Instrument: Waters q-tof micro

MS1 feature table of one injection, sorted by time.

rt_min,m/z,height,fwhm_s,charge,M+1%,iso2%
6.64,925.742,3.1e3,6,-,-,-
6.64,1078.816,3.1e3,3,1,83,-
6.64,869.689,3.0e3,3,1,39,-
6.64,634.655,2.2e3,3,-,-,-
6.64,659.612,1.4e3,2,-,-,-
6.64,647.552,3.8e3,4,1,41,-
6.64,673.565,2.2e3,3,-,-,-
6.65,663.532,3.5e3,3,1,58,-
6.65,708.512,2.1e3,2,-,-,-
6.65,664.458,2.1e3,4,-,-,-
6.65,868.678,5.8e3,2,1,49,21
6.65,894.693,5.7e3,3,1,57,18
6.65,950.757,3.8e3,3,1,71,-
6.66,701.404,1.9e3,1,-,-,-
6.66,664.662,1.6e3,1,-,-,-
6.67,1052.804,7.8e3,3,1,71,25
6.67,760.580,1.8e3,10,-,-,-
6.67,832.696,3.5e3,2,1,75,17
6.67,338.342,3.1e3,6,-,-,-
6.67,742.599,2.4e3,1,-,-,-
6.68,817.634,1.5e3,2,-,-,-
6.68,741.601,5.8e3,6,1,56,-
6.69,757.573,8.3e3,3,1,59,17
6.69,685.619,2.2e3,2,-,-,-
6.69,689.588,2.1e3,3,-,-,-
6.69,833.589,1.4e3,3,1,63,-
6.69,736.645,9.0e3,6,1,53,-
6.69,710.630,8.6e3,3,1,52,17
6.69,731.558,7.0e3,3,1,59,24
6.69,715.587,6.8e3,2,1,50,-
6.69,684.615,2.9e3,3,-,-,-
6.69,383.328,1.7e3,2,-,-,-
6.70,705.543,1.9e3,3,-,-,-
6.70,751.655,1.9e3,2,1,35,-
6.70,1024.772,1.9e3,2,-,-,-
6.70,844.711,1.8e3,1,1,44,-
6.71,660.627,3.2e3,3,1,40,16
6.71,856.680,2.5e3,3,1,69,-
6.71,720.696,2.1e3,2,-,-,-
6.71,664.453,2.0e3,3,-,-,-
6.71,879.819,1.5e3,3,-,-,-
6.72,714.616,1.2e4,3,-,-,-
6.72,638.645,4.1e3,3,-,-,-
6.72,650.640,2.1e3,2,-,-,-
6.72,734.713,7.3e3,3,1,50,14
6.72,721.509,2.7e3,5,1,65,-
6.72,818.689,2.3e3,3,1,54,-
6.72,878.815,2.4e3,3,-,-,-
6.72,818.704,2.3e3,3,-,-,-
6.72,186.222,1.7e3,25,-,-,-
6.72,226.952,1.6e3,17,-,-,-
6.73,783.590,3.3e3,3,1,43,22
6.73,708.507,2.2e3,11,-,-,-
6.73,767.615,2.3e3,3,1,57,-
6.73,1078.819,1.9e3,4,-,-,-
6.75,762.660,4.3e3,4,1,52,66
6.75,790.685,1.4e3,7,1,39,-
6.75,715.591,1.8e3,2,-,-,-
6.75,1050.795,1.7e3,1,-,-,-
6.76,369.351,2.7e3,4,-,-,-
6.76,852.645,2.7e3,2,1,61,-
6.76,550.592,2.5e3,2,1,35,-
6.76,1050.776,1.6e3,2,-,-,-
6.76,764.625,1.4e3,1,-,-,-
6.77,676.649,5.3e3,2,-,-,-
6.77,664.459,2.2e3,5,-,-,-
6.77,790.554,2.1e3,5,1,68,25
6.77,695.685,7.5e3,2,1,32,-
6.77,614.624,4.3e3,2,1,50,-
6.77,723.733,4.0e3,3,1,71,17
6.77,914.765,1.5e3,1,-,-,-
6.78,740.615,3.0e3,3,-,-,-
6.78,852.720,2.6e3,2,1,66,31
6.78,912.740,3.5e3,3,1,66,-
6.78,913.743,2.1e3,4,-,-,-
6.80,924.742,3.2e3,2,1,55,-
6.80,1000.775,3.0e3,2,1,65,-
6.80,840.722,2.3e3,3,1,67,-
6.80,721.504,3.1e3,2,-,-,-
6.81,862.705,2.4e3,4,-,-,-
6.81,841.737,1.4e3,2,-,-,-
6.81,862.719,2.9e3,4,-,-,-
6.81,664.449,1.7e3,3,-,-,-
6.81,326.379,1.6e3,7,-,-,-
6.81,855.660,1.4e3,2,1,57,-
6.82,1054.819,3.4e3,3,1,59,29
6.82,812.673,1.5e3,2,-,-,-
6.82,833.604,1.9e3,2,-,-,-
6.82,783.587,1.6e3,3,-,-,-
6.82,838.706,1.4e3,1,-,-,-
6.83,812.692,1.6e3,1,-,-,-
6.83,817.630,1.6e3,2,1,83,-
6.83,226.950,1.6e3,4,-,-,-
6.83,884.747,1.4e3,3,-,-,-
6.84,860.710,6.4e3,3,1,60,-
6.84,886.725,7.1e3,3,1,53,16
6.84,812.675,2.7e3,2,-,-,-
6.85,858.729,2.5e3,5,-,-,-
6.85,1079.824,1.4e3,2,-,-,-
6.85,755.686,2.2e3,1,1,42,-
6.85,678.674,3.3e3,2,1,51,-
6.86,754.691,7.3e3,3,1,44,13
6.86,974.756,1.7e3,3,1,84,-
6.86,699.054,4.7e3,1,-,-,-
6.86,698.868,3.6e3,2,1,14,-
6.86,664.457,3.3e3,7,-,-,-
6.86,771.573,6.6e3,3,1,48,17
6.86,1016.815,1.4e3,2,1,73,-
6.87,951.756,1.7e3,3,-,-,-
6.87,950.757,3.1e3,3,1,63,24
6.87,859.731,1.6e3,5,-,-,-
6.88,646.648,3.2e3,3,-,-,-
6.89,664.655,1.8e3,3,-,-,-
6.89,686.646,1.7e3,3,-,-,-
6.89,724.644,1.6e3,3,-,-,-
6.90,1080.836,2.5e3,3,-,-,-
6.90,832.714,5.1e3,3,1,71,-
6.90,921.313,3.4e3,2,1,71,47
6.90,920.311,3.2e3,3,-,-,-
6.90,788.672,5.7e3,6,1,75,29
6.90,690.616,5.6e3,2,1,43,16
6.92,710.715,6.8e3,3,1,39,-
6.92,901.647,4.9e3,3,1,67,-
6.92,1002.789,2.7e3,4,1,58,-
6.92,722.510,1.6e3,4,-,-,-
6.92,911.763,1.5e3,3,-,-,-
6.92,887.690,1.1e4,2,1,59,22
6.92,197.081,2.9e3,3,-,-,-
6.92,696.692,1.7e3,3,-,-,-
6.92,468.416,1.5e3,1,-,-,-
6.92,909.752,1.5e3,3,-,-,-
6.92,709.508,1.4e3,8,-,-,-
6.92,664.451,1.8e3,3,1,42,-
6.92,790.672,1.6e3,1,-,-,-
6.93,885.677,4.8e3,2,1,64,-
6.93,976.773,6.4e3,3,1,76,-
6.93,708.510,2.1e3,6,-,-,-
6.93,705.600,2.0e3,2,-,-,-
6.94,1029.785,1.5e3,2,-,-,-
6.94,1028.801,2.7e3,3,1,51,22
6.95,949.737,1.7e3,3,-,-,-
6.95,948.763,1.4e3,2,-,-,-
6.96,664.660,6.8e3,3,-,-,-
6.96,923.732,2.2e3,2,1,50,-
6.96,814.690,3.5e3,2,1,47,-
6.96,646.649,1.1e4,2,1,49,13
6.96,686.642,1.1e4,3,1,56,14
6.96,702.615,6.6e3,2,-,-,-
6.96,722.712,5.6e3,2,1,49,12
6.96,1054.821,4.3e3,3,1,59,-
6.96,835.621,2.8e3,3,1,70,-
6.96,948.733,2.0e3,4,-,-,-
6.97,952.773,9.0e3,5,1,72,19
6.97,665.664,3.7e3,2,-,-,-
6.97,696.650,2.0e3,3,-,-,-
6.97,717.575,2.5e3,2,-,-,-
6.97,701.598,2.2e3,2,-,-,-
6.97,727.618,1.9e3,2,1,65,-
6.97,815.703,1.9e3,3,-,-,-
6.97,819.645,1.9e3,3,1,68,-
6.97,718.587,1.4e3,2,-,-,-
6.98,743.598,1.9e3,3,-,-,-
6.99,701.613,2.1e3,1,-,-,-
6.99,704.581,1.5e3,1,-,-,-
6.99,950.759,4.6e3,3,1,53,-
6.99,708.503,1.9e3,2,-,-,-
6.99,887.702,1.8e3,3,-,-,-
6.99,789.672,1.7e3,3,-,-,-
6.99,848.726,2.1e3,2,-,-,-
6.99,845.710,1.5e3,2,-,-,-
6.99,1000.776,1.4e3,2,-,-,-
7.00,809.604,3.3e3,3,1,67,21
7.00,1080.838,2.2e3,2,1,73,-
7.00,793.627,2.2e3,2,1,56,-
7.00,367.336,2.9e3,3,1,27,-
7.00,849.731,1.4e3,2,-,-,-
7.01,633.573,1.8e3,2,-,-,-
7.01,964.698,1.5e3,3,1,51,-
7.01,922.728,6.3e3,3,-,-,-
7.01,923.758,1.5e3,2,1,55,31
7.01,896.710,6.5e3,2,1,58,-
7.02,923.726,3.0e3,4,1,33,-
7.02,903.752,2.3e3,6,-,-,-
7.02,990.713,1.5e3,4,-,-,-
7.02,708.511,2.1e3,15,-,-,-
7.02,1007.814,1.7e3,2,-,-,-
7.03,1052.799,2.6e3,3,1,70,25
7.03,1026.787,2.4e3,2,-,-,-
7.03,871.644,1.6e3,3,-,-,-
7.03,1052.813,2.3e3,2,1,77,27
7.04,921.749,1.6e3,4,-,-,-
7.04,848.686,2.4e3,2,-,-,-
7.05,770.637,5.3e3,5,-,-,-
7.05,787.612,3.3e3,5,1,37,-
7.05,721.507,3.0e3,11,1,48,-
7.05,186.222,1.5e3,10,-,-,-
7.05,698.637,1.5e3,1,1,61,-
7.05,848.699,2.8e3,3,-,-,-
7.06,769.634,1.0e4,4,-,-,-
7.06,805.705,5.4e3,4,-,-,-
